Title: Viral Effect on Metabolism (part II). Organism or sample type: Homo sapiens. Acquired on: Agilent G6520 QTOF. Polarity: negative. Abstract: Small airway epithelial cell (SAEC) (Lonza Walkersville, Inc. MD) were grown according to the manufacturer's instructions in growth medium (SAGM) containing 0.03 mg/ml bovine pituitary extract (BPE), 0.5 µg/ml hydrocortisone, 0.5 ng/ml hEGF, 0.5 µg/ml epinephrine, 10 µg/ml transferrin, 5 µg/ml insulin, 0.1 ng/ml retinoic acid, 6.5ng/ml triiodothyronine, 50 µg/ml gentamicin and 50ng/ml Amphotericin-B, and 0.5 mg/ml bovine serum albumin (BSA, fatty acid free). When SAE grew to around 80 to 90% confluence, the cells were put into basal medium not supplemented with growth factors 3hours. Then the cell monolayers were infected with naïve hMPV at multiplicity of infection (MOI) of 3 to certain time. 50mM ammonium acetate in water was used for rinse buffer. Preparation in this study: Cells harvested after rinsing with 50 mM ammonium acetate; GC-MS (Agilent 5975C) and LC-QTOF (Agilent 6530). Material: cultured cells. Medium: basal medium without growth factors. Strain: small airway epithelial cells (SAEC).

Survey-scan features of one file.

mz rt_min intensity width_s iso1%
249.027 1.19 5.9e3 69 -
247.055 1.64 6.7e3 6 -
572.478 1.64 3.9e3 8 52
219.175 1.65 7.4e3 5 -
165.040 1.69 4.5e3 4 -
235.181 1.69 4.3e3 6 -
223.028 1.69 3.8e3 6 -
792.543 1.72 1.7e4 24 47
766.528 1.75 5.8e3 21 42
763.562 1.77 9.9e3 21 -
607.384 1.77 6.0e3 11 48
247.046 1.79 1.1e4 6 -
249.034 1.79 5.4e3 6 -
253.021 1.80 5.8e3 7 -
447.275 1.80 3.7e3 20 -
416.268 1.82 7.8e3 12 32
459.309 1.82 4.2e3 18 -
487.284 1.82 4.0e3 14 -
275.220 1.84 4.7e3 11 15
121.030 1.84 4.2e3 13 -
572.479 1.87 6.4e3 17 38
574.488 1.87 5.4e3 16 -
122.968 1.87 4.0e3 14 -
433.295 1.92 1.4e4 20 34
538.517 1.92 8.9e3 16 39
407.279 1.92 7.3e3 18 29
581.367 1.92 6.9e3 20 46
537.506 1.92 6.5e3 17 -
818.574 1.94 2.2e4 15 46
788.543 1.94 6.2e3 16 56
790.552 1.95 1.9e4 15 48
313.078 1.95 1.1e4 11 30
844.602 1.95 1.0e4 16 56
776.575 1.95 6.6e3 16 60
762.547 1.95 6.4e3 13 -
804.597 1.95 5.5e3 16 51
536.503 1.97 1.7e4 17 -
816.573 1.97 1.5e4 16 52
239.060 1.97 1.4e4 12 -
165.041 1.97 1.3e4 10 -
223.028 1.97 1.2e4 11 20
761.575 1.97 7.1e3 22 -
157.123 1.97 6.1e3 31 -
253.092 1.97 4.3e3 17 -
253.217 1.99 6.2e3 30 -
389.325 1.99 6.0e3 18 28
428.872 1.99 5.2e3 16 13
385.071 1.99 4.8e3 22 -
449.342 1.99 4.7e3 11 -
598.538 1.99 4.4e3 15 -
646.612 1.99 4.2e3 19 47
336.326 2.00 2.1e4 15 -
59.014 2.00 1.6e4 23 -
423.109 2.00 4.5e3 19 21
343.321 2.00 4.4e3 15 24
315.289 2.02 1.2e4 16 25
596.525 2.02 6.9e3 17 -
430.869 2.04 4.2e3 15 -
534.487 2.04 3.7e3 19 48
363.090 2.05 4.0e4 20 15
337.329 2.05 5.7e3 16 19
727.187 2.05 4.4e3 17 31
341.108 2.07 4.8e5 28 13
683.224 2.07 7.2e4 22 27
401.128 2.07 2.8e4 20 17
281.248 2.07 7.3e3 30 -
473.218 2.07 6.4e3 20 37
239.237 2.07 6.1e3 17 -
705.206 2.09 2.4e4 16 27
179.056 2.09 6.3e3 27 12
367.105 2.09 5.7e3 26 16
721.179 2.09 5.6e3 17 29
205.159 2.10 9.3e3 18 -
219.175 2.12 4.9e4 15 17
445.186 2.12 1.6e4 21 29
343.163 2.12 7.7e3 16 23
170.028 2.17 1.4e4 12 12
89.025 2.20 7.0e3 27 -
143.107 2.22 4.1e3 25 -
399.069 2.24 4.1e3 21 -
134.047 2.27 6.0e3 19 -
377.084 2.29 7.4e4 13 14
113.024 2.29 6.1e3 26 -
765.561 2.30 4.7e3 9 -
172.958 2.32 1.2e4 10 -
215.033 2.35 2.1e4 11 -
154.947 2.35 8.7e3 10 -
217.030 2.35 7.8e3 10 -
982.991 2.37 1.4e5 10 20
119.036 2.37 1.4e5 15 6
966.997 2.37 1.2e5 11 19
966.001 2.37 9.1e4 12 -
255.233 2.37 6.7e4 16 18
283.264 2.37 4.4e4 13 19
996.011 2.37 2.3e4 15 -
1033.988 2.37 2.1e4 16 24
955.971 2.37 2.0e4 10 22
940.001 2.37 2.0e4 9 22
227.201 2.37 5.3e3 30 -
241.217 2.37 4.9e3 15 -
882.997 2.37 4.2e3 10 -
1176.236 2.39 8.1e3 13 -
116.929 2.39 4.6e3 8 -
671.466 2.40 4.8e3 13 -
616.470 2.40 4.0e3 15 41
788.558 2.42 7.7e3 5 50
738.518 2.42 4.8e3 8 46
761.587 2.44 2.9e4 3 -
233.160 2.44 2.2e4 3 -
750.553 2.44 1.8e4 5 47
752.564 2.44 1.7e4 7 48
762.577 2.44 1.7e4 3 -
788.548 2.44 8.0e3 5 -
759.569 2.44 5.8e3 6 -
774.550 2.44 4.2e3 7 60
842.591 2.44 3.9e3 6 -
769.561 2.44 3.7e3 9 -
402.139 2.45 4.1e3 5 -
748.532 2.47 1.1e4 10 -
215.039 2.47 4.7e3 5 -
208.077 2.49 5.9e3 5 -
113.029 2.49 4.9e3 6 -
356.109 2.49 4.0e3 5 -
364.100 2.49 3.8e3 5 30
724.529 2.50 2.0e4 9 42
722.514 2.50 1.2e4 11 49
740.526 2.50 9.6e3 12 49
742.540 2.52 3.0e4 12 47
728.557 2.52 6.2e3 18 -
696.499 2.52 6.2e3 10 -
698.513 2.54 1.9e4 10 42
727.549 2.54 6.9e3 15 -
712.494 2.54 4.1e3 9 47
119.036 2.55 7.6e4 460 -
700.529 2.55 4.5e4 13 42
966.000 2.55 3.6e4 444 -
716.523 2.55 1.9e4 12 39
715.511 2.55 1.4e4 10 -
705.991 2.55 5.9e3 651 16
672.497 2.57 2.4e4 10 44
688.490 2.57 1.3e4 7 45
686.476 2.57 8.2e3 9 44
1056.625 2.57 3.8e3 13 -
1014.613 2.60 4.0e3 11 64
1042.644 2.62 9.0e3 13 53
1084.655 2.62 3.9e3 15 56
705.206 2.67 1.2e4 57 33
388.154 2.69 7.7e3 6 24
721.180 2.70 4.1e3 64 32
342.112 2.74 4.3e4 66 25
821.534 2.75 6.1e3 9 52
823.547 2.75 6.1e3 10 52
489.277 2.75 5.8e3 11 35
825.561 2.75 5.4e3 9 48
280.983 2.75 3.7e3 58 -
799.547 2.79 4.8e4 8 45
797.532 2.79 4.5e4 8 46
795.517 2.79 2.0e4 8 51
793.502 2.79 4.7e3 8 59
773.533 2.80 1.8e5 9 46
767.487 2.80 5.0e3 10 -
771.517 2.82 8.8e4 9 46
769.502 2.82 2.1e4 9 50
1115.649 2.82 5.9e3 9 67
745.502 2.84 8.9e4 9 43
747.516 2.84 6.1e4 17 41
743.487 2.84 2.3e4 9 54
1087.620 2.84 4.3e3 10 52
473.282 2.85 1.1e4 8 33
409.263 2.85 4.3e3 8 21
719.485 2.87 2.3e4 10 42
717.471 2.87 1.2e4 10 42
365.239 2.87 5.3e3 7 -
421.226 2.90 1.7e5 8 23
763.341 2.92 1.9e4 8 37
464.313 2.92 1.3e4 11 -
530.322 2.92 4.5e3 12 39
425.256 2.94 1.2e4 9 28
321.210 2.94 1.1e4 8 21
469.283 2.94 7.0e3 10 30
423.109 2.94 4.0e3 59 -
465.304 2.95 5.2e4 8 32
337.206 2.95 2.2e4 8 25
381.231 2.95 1.9e4 9 24
807.421 2.95 8.4e3 8 43
1089.632 2.95 6.2e3 16 -
513.308 2.95 3.7e3 10 38
480.306 2.97 1.2e4 14 35
307.194 2.97 6.5e3 8 20
462.298 2.99 1.1e4 12 29
502.292 2.99 9.7e3 12 30
463.298 2.99 4.1e3 11 -
1090.638 3.00 3.9e3 11 39
293.179 3.02 4.4e4 8 17
478.292 3.02 3.4e4 13 37
436.282 3.02 2.4e4 12 24
635.294 3.02 7.7e3 8 37
820.408 3.02 7.2e3 13 45
441.252 3.02 6.0e3 9 27
778.399 3.02 5.7e3 12 36
353.200 3.04 2.0e4 9 20
299.132 3.04 1.3e4 8 19
397.226 3.04 1.1e4 10 26
476.277 3.04 4.8e3 16 33
309.174 3.05 2.7e4 9 18
248.972 3.05 1.8e4 72 -
500.276 3.05 5.6e3 13 34
349.205 3.07 5.6e3 9 18
651.289 3.07 4.5e3 9 29
279.163 3.09 4.3e3 9 20
339.199 3.12 1.6e4 10 22
450.262 3.12 1.2e4 15 26
452.276 3.12 6.0e3 14 -
265.148 3.15 4.7e4 9 15
607.262 3.15 8.7e3 9 32
393.373 3.15 3.7e3 10 31
367.356 3.17 6.5e3 11 24
325.184 3.19 6.3e4 9 21
667.299 3.19 9.8e3 10 36
230.986 3.19 3.9e3 60 -
303.200 3.20 5.0e3 11 18
404.104 3.22 1.1e4 42 -
365.341 3.22 6.9e3 11 25
653.284 3.25 9.0e3 11 36
311.168 3.27 5.8e4 10 21
368.109 3.32 5.1e3 28 -
639.268 3.34 4.4e3 12 35
297.152 3.35 2.6e4 11 19
275.168 3.35 4.6e3 14 22
337.310 3.35 4.3e3 10 26
311.294 3.39 5.7e3 16 -
285.100 3.44 1.1e4 368 16
915.594 3.45 4.2e3 16 -
913.579 3.47 4.3e3 14 55
130.087 3.50 1.7e5 48 7
309.279 3.50 6.9e3 11 25
472.192 3.52 1.2e4 92 -
887.565 3.54 1.8e5 14 50
885.549 3.54 7.3e4 15 52
249.020 3.54 1.0e4 11 15
871.565 3.54 4.4e3 16 63
354.246 3.54 3.9e3 10 -
134.047 3.55 2.9e5 31 7
883.533 3.55 1.1e4 17 56
379.251 3.55 5.7e3 13 25
283.264 3.57 9.4e5 12 18
305.248 3.57 7.3e3 13 28
307.263 3.57 6.7e3 12 25
873.579 3.57 6.0e3 16 55
463.324 3.59 6.1e3 15 29
509.347 3.60 4.0e3 10 -
859.533 3.62 8.0e4 16 50
863.562 3.62 6.0e4 17 42
845.553 3.62 9.9e3 16 52
328.230 3.64 1.2e4 13 -
847.565 3.64 7.4e3 17 50
861.549 3.65 1.4e5 17 47
281.248 3.65 1.0e5 13 21
857.517 3.65 1.5e4 15 50
269.247 3.65 9.9e3 15 22
166.051 3.69 6.8e3 10 -
386.272 3.69 4.1e3 16 37
835.533 3.72 1.2e5 15 45
831.501 3.72 1.5e4 15 49
279.233 3.72 1.4e4 13 21
821.550 3.72 8.5e3 16 46
819.537 3.72 6.3e3 15 58
271.228 3.72 4.3e3 17 21
833.518 3.74 1.2e5 15 45
384.256 3.74 4.1e3 14 -
255.233 3.77 6.4e5 13 17
793.522 3.77 7.3e3 14 46
435.295 3.77 5.4e3 13 -
481.318 3.77 4.5e3 14 36
807.502 3.79 6.3e4 14 42
351.221 3.79 4.2e3 15 25
805.486 3.80 1.5e4 14 47
358.241 3.82 1.0e4 15 -
143.035 3.82 5.4e3 29 -
59.015 3.84 1.3e4 108 -
210.075 3.84 4.5e3 34 -
253.217 3.85 3.3e4 14 17
89.025 3.85 2.5e4 35 5
310.149 3.85 1.4e4 45 -
779.470 3.85 5.2e3 15 52
120.038 3.85 5.2e3 437 -
71.014 3.85 4.7e3 40 -
535.303 3.85 3.8e3 16 36
215.033 3.87 3.2e4 75 8
297.243 3.87 1.9e4 19 24
161.045 3.87 1.0e4 36 10
283.030 3.87 3.8e3 32 -
179.056 3.89 9.9e4 36 7
113.024 3.89 1.3e4 43 9
241.217 3.89 1.2e4 17 19
399.111 3.89 1.0e4 32 21
367.105 3.90 5.5e4 23 15
296.135 3.92 1.6e5 29 14
101.024 3.92 4.9e3 40 -
269.147 3.92 4.5e3 40 17
509.288 3.94 2.0e4 18 27
366.109 3.94 1.3e4 23 -
529.157 3.99 1.1e4 32 -
227.202 4.00 3.3e4 15 16
507.271 4.02 3.7e3 19 33
198.075 4.04 7.0e3 80 -
225.186 4.05 4.0e3 18 -
269.213 4.10 8.6e3 21 20
343.153 4.15 6.4e3 30 -
481.254 4.17 4.1e3 21 32
299.259 4.20 1.1e5 18 20
176.045 4.27 1.2e4 289 -
193.054 4.30 8.0e3 340 -
336.250 4.30 7.5e3 39 -
199.170 4.34 8.0e3 20 13
156.064 4.35 8.9e3 60 -
247.045 4.35 5.6e3 50 -
481.172 4.35 4.2e3 68 -
342.150 4.39 3.4e4 46 -
271.105 4.39 1.4e4 61 16
244.137 4.39 1.0e4 18 18
116.072 4.40 2.1e6 64 6
255.132 4.40 3.8e4 60 14
328.143 4.45 3.3e4 57 20
458.187 4.47 2.6e5 48 19
378.088 4.47 2.7e4 67 -
380.084 4.47 1.0e4 66 -
377.085 4.52 1.9e5 67 -
379.081 4.54 6.8e4 69 -
480.168 4.54 2.0e4 68 -
496.143 4.54 5.6e3 64 -
234.042 4.54 3.7e3 53 -
597.247 4.55 6.1e3 59 -
271.227 4.57 4.2e3 25 -
177.042 4.60 5.0e3 285 -
822.285 4.62 6.7e3 43 35
175.043 4.67 9.5e4 322 -
207.069 4.69 5.9e4 336 13
253.123 4.72 1.5e4 17 20
171.139 4.72 7.4e3 27 -
165.074 4.79 4.3e3 32 -
506.186 4.82 9.9e3 22 26
164.071 4.84 3.7e4 32 -
399.070 4.84 4.4e3 45 -
364.094 4.84 4.4e3 72 -
342.114 4.85 7.1e4 41 24
683.224 4.87 1.1e5 38 27
705.206 4.87 2.0e4 33 31
1151.706 4.87 1.2e4 30 71
721.180 4.89 6.6e3 33 29
341.109 4.90 5.5e5 71 -
405.107 4.90 8.5e3 25 34
423.108 4.90 4.2e3 29 -
401.128 4.92 4.4e4 29 18
157.123 4.92 2.3e4 28 12
138.019 4.94 7.5e3 12 9
404.103 4.95 5.6e4 25 -
490.159 4.95 1.2e4 17 26
456.171 4.95 7.3e3 49 -
363.090 4.97 3.0e4 66 -
148.044 4.97 1.7e4 39 9
545.197 5.00 2.9e4 18 29
567.179 5.04 5.3e3 21 27
239.077 5.05 7.1e3 39 -
114.056 5.09 3.4e4 63 8
129.056 5.10 1.8e4 43 -
597.303 5.12 4.3e3 40 27
204.085 5.14 1.3e4 30 -
599.319 5.19 1.4e4 36 32
203.082 5.20 9.5e4 32 -
842.589 5.20 7.9e3 17 44
143.107 5.20 6.0e3 51 -
840.574 5.22 8.3e3 18 50
838.558 5.22 6.4e3 16 51
241.038 5.22 3.7e3 29 -
225.068 5.24 7.4e3 31 15
836.542 5.27 4.7e3 18 53
812.543 5.30 2.5e4 20 48
814.558 5.32 1.6e4 19 45
810.527 5.37 1.2e4 23 56
129.088 5.42 4.0e3 38 -
808.510 5.47 5.3e3 27 52
788.543 5.49 1.0e5 22 44
786.528 5.50 7.0e4 23 49
784.511 5.54 9.8e3 24 51
746.531 5.57 4.1e3 27 59
760.512 5.65 8.6e4 24 43
782.494 5.70 6.7e3 24 47
758.496 5.77 3.1e4 24 45
718.501 5.82 3.8e3 26 -
732.481 5.92 2.0e4 24 44
135.031 5.97 7.3e3 47 12
249.028 6.34 5.5e3 93 -
248.972 6.35 1.4e4 319 5
172.958 6.40 8.0e3 140 -
267.073 6.62 1.1e4 58 -
233.045 6.67 7.2e3 123 -
249.028 6.79 5.3e3 7 -
247.047 6.82 9.9e3 133 -
154.947 6.82 5.1e3 136 -
